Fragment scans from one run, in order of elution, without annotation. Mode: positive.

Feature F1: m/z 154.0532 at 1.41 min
109.0663 | 66
110.0371 | 58
119.0337 | 11
122.1525 | 10
125.0519 | 41
125.9625 | 59
132.0424 | 138
132.9603 | 10
132.9823 | 21
135.9113 | 26
136.1137 | 88
141.0469 | 88
142.0811 | 8
142.1689 | 11
142.9837 | 46
154.0565 | 999

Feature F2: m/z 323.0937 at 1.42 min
119.0039 | 50
189.0405 | 161
207.0555 | 162
208.0574 | 66
229.0476 | 43
233.0714 | 194
251.0798 | 306
277.0926 | 999
281.0004 | 45
295.1022 | 305
296.1048 | 50
307.1378 | 56
321.1519 | 42

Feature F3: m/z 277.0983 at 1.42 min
146.0848 | 536
173.9280 | 551
206.9825 | 376
216.9441 | 368
216.9635 | 496
221.8716 | 400
234.9531 | 831
251.0415 | 951
254.0260 | 999
260.9337 | 591

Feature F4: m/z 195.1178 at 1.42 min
89.0592 | 217
119.0022 | 167
133.0863 | 399
136.0751 | 205
151.1049 | 249
158.9704 | 158
161.0584 | 218
165.0023 | 155
175.9679 | 84
176.9780 | 242
177.1133 | 409
179.0866 | 210
195.1214 | 999

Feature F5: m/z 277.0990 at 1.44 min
157.9691 | 500
197.1287 | 550
207.0337 | 572
212.9197 | 521
222.9430 | 731
234.9489 | 999
235.0291 | 659
237.0604 | 745
251.0814 | 514
252.1267 | 203
252.9527 | 478
257.9660 | 601
258.2469 | 622

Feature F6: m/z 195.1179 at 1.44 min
89.0581 | 122
107.0760 | 102
129.9694 | 93
133.0836 | 215
135.9828 | 112
139.0460 | 142
150.9517 | 97
175.9724 | 97
176.9331 | 122
176.9802 | 999

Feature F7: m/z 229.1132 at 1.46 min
86.0991 | 217
86.1151 | 111
116.0732 | 301
117.0422 | 66
117.9985 | 125
118.0841 | 252
123.0767 | 73
138.0888 | 65
141.9615 | 99
183.0790 | 84
183.1133 | 999
184.1132 | 78
193.9908 | 144
206.9826 | 115
212.0782 | 95

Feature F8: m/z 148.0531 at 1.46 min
87.0419 | 319
102.0478 | 417
117.0383 | 520
117.9801 | 84
124.0529 | 502
125.0208 | 103
125.9831 | 310
130.0137 | 399
139.0485 | 999

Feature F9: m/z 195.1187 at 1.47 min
89.0602 | 999
138.0636 | 228
141.0252 | 97
141.1479 | 185
151.0434 | 316
151.0943 | 392
158.9691 | 695
176.9793 | 586
177.8280 | 110
178.9833 | 333
179.0917 | 329
180.2230 | 46
185.2247 | 93
195.1212 | 835

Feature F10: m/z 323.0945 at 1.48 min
189.0384 | 62
207.0495 | 100
225.0594 | 69
233.0685 | 178
251.0834 | 77
252.0942 | 41
277.0947 | 999
278.1022 | 55
279.0833 | 41
295.1069 | 266

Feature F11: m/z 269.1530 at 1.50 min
89.0616 | 305
101.0603 | 692
102.0629 | 147
107.0718 | 875
115.0708 | 124
133.0842 | 377
134.0871 | 95
145.0857 | 999
146.0885 | 141
151.0905 | 107
154.0581 | 304
157.0837 | 354
163.0960 | 215
181.1091 | 255
182.1125 | 162
183.1091 | 265
185.9015 | 107
207.1309 | 129
211.1989 | 118
222.0724 | 53
222.1567 | 82
227.0304 | 176
229.1144 | 131
232.1369 | 162
232.9240 | 150
234.9444 | 91
235.0753 | 133
239.1201 | 150
239.1488 | 170
241.1011 | 73
251.1474 | 196
252.0240 | 86
252.9588 | 100
254.9688 | 131

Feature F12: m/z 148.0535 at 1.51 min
111.0140 | 376
124.9738 | 392
126.0522 | 356
127.0105 | 392
130.0189 | 449
130.9631 | 279
139.0508 | 999
143.9898 | 348
148.0568 | 659

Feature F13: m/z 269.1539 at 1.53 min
89.0576 | 29
101.0600 | 377
101.1030 | 45
102.0581 | 16
107.0726 | 89
133.0868 | 71
145.0876 | 221
145.1152 | 60
146.0856 | 37
147.0942 | 26
157.0836 | 112
163.1002 | 47
181.1041 | 39
189.1088 | 47
195.1276 | 23
207.1223 | 164
221.9294 | 49
234.9498 | 186
239.1482 | 125
250.0755 | 25
250.9460 | 38
251.1433 | 17
252.0813 | 35
255.0071 | 21
261.1498 | 41
264.0681 | 55
264.9058 | 41
269.1570 | 999

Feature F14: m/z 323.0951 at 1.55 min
189.0448 | 66
207.0525 | 128
233.0693 | 133
251.0752 | 165
277.0955 | 999
278.0965 | 88
295.1051 | 253

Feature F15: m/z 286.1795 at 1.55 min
89.0554 | 66
99.0436 | 62
101.0611 | 82
107.0717 | 109
145.0781 | 113
145.0979 | 119
147.1078 | 71
151.0984 | 98
163.0884 | 55
173.1537 | 51
193.1912 | 57
196.0616 | 89
207.1172 | 80
212.9138 | 52
223.8891 | 95
224.9952 | 121
226.9917 | 50
240.1418 | 97
241.0348 | 60
246.9333 | 74
259.0097 | 85
266.1155 | 47
269.1596 | 999
270.1584 | 73
286.1797 | 58

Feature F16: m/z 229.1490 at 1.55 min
86.0936 | 290
116.0703 | 999
117.0710 | 54
139.0553 | 213
159.9665 | 113
162.0433 | 192
183.1096 | 213
189.1016 | 170
201.0076 | 156

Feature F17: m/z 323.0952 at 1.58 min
207.0517 | 128
233.0704 | 155
251.0788 | 239
277.0946 | 999
278.0960 | 158
295.1065 | 238
296.1060 | 49
323.0995 | 210

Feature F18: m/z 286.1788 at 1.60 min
80.9441 | 68
107.0687 | 132
127.0875 | 124
184.1159 | 111
226.9986 | 62
238.9432 | 61
239.1488 | 278
240.1521 | 87
269.1594 | 999
270.1592 | 63
271.1653 | 73
284.2114 | 48

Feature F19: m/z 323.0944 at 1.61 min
189.0445 | 55
207.0538 | 70
233.0669 | 80
251.0789 | 135
277.0943 | 999
295.1046 | 198

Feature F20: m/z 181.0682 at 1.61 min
105.9339 | 52
106.0383 | 99
124.0552 | 195
131.9734 | 73
157.9802 | 98
159.9720 | 113
181.0715 | 999

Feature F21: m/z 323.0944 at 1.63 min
189.0426 | 92
207.0522 | 115
233.0677 | 99
251.0811 | 118
277.0938 | 999
278.0972 | 123
295.1069 | 286
296.1114 | 72

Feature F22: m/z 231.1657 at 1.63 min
95.0803 | 137
97.0925 | 118
101.0590 | 156
113.0567 | 135
117.0725 | 118
117.9569 | 37
124.0707 | 34
132.1001 | 206
189.9631 | 121
191.9651 | 102
213.9237 | 50
215.0294 | 34
231.1696 | 999

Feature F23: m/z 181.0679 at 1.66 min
97.9668 | 133
103.0735 | 226
135.0046 | 346
139.0482 | 263
142.0554 | 246
159.9707 | 999
163.0732 | 130
177.9789 | 682

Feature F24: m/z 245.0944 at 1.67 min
148.0521 | 914
227.0768 | 999

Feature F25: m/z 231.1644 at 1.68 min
95.0850 | 82
96.0848 | 70
123.0795 | 85
132.0994 | 192
134.0103 | 94
203.1723 | 62
209.0816 | 112
212.9163 | 86
231.1680 | 999

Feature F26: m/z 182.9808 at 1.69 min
97.9671 | 369
108.9568 | 172
113.9629 | 220
114.9696 | 209
127.9991 | 260
131.9760 | 398
132.9688 | 326
133.9778 | 266
147.9651 | 220
159.9654 | 999
173.0429 | 149
178.9767 | 192

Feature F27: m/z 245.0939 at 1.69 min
213.9462 | 999
227.0060 | 791

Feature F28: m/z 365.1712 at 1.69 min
183.1276 | 83
206.9890 | 82
211.9533 | 101
232.0672 | 94
233.0728 | 106
234.8999 | 87
275.0947 | 131
305.9007 | 53
319.2766 | 65
331.0186 | 89
337.9548 | 91
346.9964 | 86
352.0937 | 31
359.2359 | 78
365.1756 | 999

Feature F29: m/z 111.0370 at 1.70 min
74.9743 | 296
87.0046 | 337
90.5254 | 322
98.0293 | 656
98.5114 | 999
99.5303 | 557
100.5303 | 299

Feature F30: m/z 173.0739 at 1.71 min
96.9938 | 340
130.0825 | 205
154.0547 | 999
156.9710 | 140
173.0746 | 617

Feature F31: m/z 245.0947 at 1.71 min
168.0528 | 175
185.9381 | 224
221.1562 | 150
221.9231 | 266
227.0160 | 155
240.1814 | 198
245.0956 | 999

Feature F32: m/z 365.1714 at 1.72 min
125.0698 | 752
238.0370 | 732
291.8340 | 910
294.1761 | 762
299.1866 | 682
301.1291 | 366
303.0959 | 425
308.9954 | 999
325.9190 | 682
335.9246 | 702
353.1614 | 554
363.3131 | 593

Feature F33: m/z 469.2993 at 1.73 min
95.0880 | 264
110.0672 | 213
116.0678 | 62
123.0862 | 164
141.1096 | 73
188.0712 | 155
229.1521 | 273
229.1827 | 127
230.1418 | 815
230.2084 | 182
231.1407 | 380
231.1705 | 999
232.1444 | 246
232.1719 | 340
301.9091 | 331
309.8166 | 215
338.1551 | 49
394.8755 | 164
410.0394 | 40
415.4236 | 293
438.8543 | 180
440.8575 | 67
450.9654 | 104
461.6761 | 206
467.2200 | 122

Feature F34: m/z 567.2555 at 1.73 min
110.0693 | 59
169.0942 | 43
200.0738 | 45
261.1296 | 999
261.1864 | 46
262.1325 | 395
323.3909 | 45
329.1726 | 45
331.1086 | 42
332.1932 | 73
344.1554 | 71
351.4012 | 106
352.1096 | 40
355.8040 | 67
441.1730 | 50
450.9540 | 41
452.2321 | 48
494.7990 | 58
510.4521 | 92
520.4709 | 79

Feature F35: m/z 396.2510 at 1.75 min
158.1164 | 999
204.1281 | 151
211.9826 | 167
213.1254 | 151
239.1488 | 502
240.1361 | 132
240.2109 | 169
256.0715 | 132
261.1568 | 134
263.0830 | 169
273.1484 | 96
306.9020 | 173
307.1055 | 282
316.1523 | 127
328.2307 | 107
328.8969 | 163
333.9556 | 198
343.6821 | 146
370.1988 | 130
380.8018 | 88
389.8456 | 217
394.1740 | 117

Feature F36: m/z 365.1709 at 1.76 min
84.0416 | 871
110.0674 | 514
114.0520 | 699
200.0103 | 150
207.0492 | 521
225.0663 | 599
230.1703 | 535
239.1464 | 664
243.1007 | 435
277.0999 | 949
295.1024 | 414
303.1821 | 435
306.1513 | 821
319.0725 | 535
319.9851 | 521
327.1842 | 407
345.2158 | 500
346.1446 | 521
346.9988 | 78
349.2281 | 735
351.1298 | 999
353.8732 | 514
360.1418 | 128
362.0369 | 100

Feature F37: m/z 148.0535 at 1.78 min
117.0337 | 129
119.0037 | 108
120.9784 | 52
126.0422 | 216
132.9591 | 76
134.0286 | 95
139.0495 | 999
140.0492 | 150
142.0313 | 65
148.0549 | 579

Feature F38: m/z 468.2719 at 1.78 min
229.1507 | 839
230.1355 | 999
230.9200 | 66
231.1445 | 399
239.0591 | 195
239.1484 | 503
240.1247 | 177
240.1471 | 230
263.0798 | 117
269.0760 | 100
272.8641 | 175
289.0486 | 160
299.8994 | 215
303.8013 | 193
307.1026 | 120
310.2022 | 109
318.0864 | 148
331.9754 | 219
345.8253 | 44
345.8645 | 175
348.0844 | 55
349.9555 | 53
354.7697 | 75
365.1903 | 120
387.8845 | 217
392.0634 | 235
393.8213 | 111
423.8575 | 206
424.1996 | 60
429.2074 | 100
433.8912 | 91
444.1234 | 115
468.2715 | 106

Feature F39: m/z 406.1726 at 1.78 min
110.0719 | 410
120.0649 | 440
139.0481 | 417
154.0553 | 413
183.1093 | 999
205.1127 | 256
211.1122 | 624
221.1017 | 256
223.0806 | 333
233.0780 | 302
241.0770 | 280
250.1323 | 341
251.0823 | 800
272.9944 | 249
288.1294 | 344
292.1022 | 333
294.1207 | 310
296.8479 | 268
298.1371 | 536
301.1221 | 344
313.0352 | 547
320.1219 | 280
326.1349 | 287
330.8078 | 249
334.2963 | 410
347.1344 | 210
364.1730 | 295
367.1747 | 253
368.1527 | 302
381.1964 | 314
383.1797 | 276
388.8842 | 234
389.1724 | 321
400.9525 | 479
401.7959 | 222
406.1759 | 253

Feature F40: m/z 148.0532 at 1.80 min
87.0464 | 142
100.9925 | 78
126.0266 | 102
126.0453 | 132
129.9544 | 44
130.0055 | 84
134.0270 | 127
134.9776 | 93
135.0492 | 107
139.0504 | 797
139.0917 | 110
148.0569 | 999

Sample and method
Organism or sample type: Homo sapiens
Instrument: maXis
Preparation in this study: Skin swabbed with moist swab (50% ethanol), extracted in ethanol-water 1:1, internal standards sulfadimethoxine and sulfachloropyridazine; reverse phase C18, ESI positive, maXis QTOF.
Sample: method: C18 reverse phase, ESI positive, maXis; material: facial skin swab; extract: ethanol-water 1:1; clinical group: healthy
Dataset: Shiseido skin samples
Keywords: skin, beauty products
